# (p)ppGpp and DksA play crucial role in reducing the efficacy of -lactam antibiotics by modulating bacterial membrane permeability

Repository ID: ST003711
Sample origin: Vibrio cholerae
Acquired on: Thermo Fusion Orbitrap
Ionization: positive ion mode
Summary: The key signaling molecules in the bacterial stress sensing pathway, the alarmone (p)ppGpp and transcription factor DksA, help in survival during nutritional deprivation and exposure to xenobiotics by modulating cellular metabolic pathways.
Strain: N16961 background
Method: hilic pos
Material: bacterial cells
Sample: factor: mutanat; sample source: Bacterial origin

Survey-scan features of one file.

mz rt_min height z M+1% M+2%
112.051 6.34 5.2e4 - - -
180.087 6.34 4.7e4 - - -
472.882 6.34 3.6e4 - - -
130.098 6.34 2.6e4 - - -
227.139 6.34 2.4e4 - - -
456.908 6.34 2.3e4 - - -
624.095 6.34 2.3e4 - - -
152.057 6.34 1.8e4 - - -
399.971 6.34 1.7e4 - - -
662.051 6.34 1.7e4 - - -
223.083 6.34 1.5e4 - - -
244.129 6.34 1.2e4 - - -
679.065 6.34 1.2e4 - - -
248.032 6.34 1.0e4 - - -
273.037 6.34 1.0e4 - - -
346.041 6.34 9.9e3 - - -
592.841 6.34 9.9e3 - - -
474.880 6.34 9.5e3 - - -
170.129 6.34 7.7e3 - - -
150.006 6.34 7.2e3 - - -
230.114 6.34 5.7e3 - - -
225.145 6.34 5.5e3 - - -
424.003 6.34 5.4e3 - - -
651.115 6.37 4.4e4 - - -
243.026 6.37 3.9e4 - - -
175.108 6.37 3.6e4 - - -
225.016 6.37 3.6e4 - - -
556.322 6.37 3.5e4 2 71 -
434.926 6.37 2.7e4 - - -
517.012 6.37 2.4e4 - - -
106.050 6.37 2.1e4 - - -
386.047 6.37 1.7e4 - - -
268.085 6.37 1.7e4 - - -
570.859 6.37 1.6e4 - - -
537.954 6.37 1.6e4 - - -
127.039 6.37 1.2e4 - - -
418.952 6.37 1.1e4 - - -
608.815 6.37 1.0e4 - - -
706.792 6.37 9.0e3 - - -
226.155 6.37 8.7e3 - - -
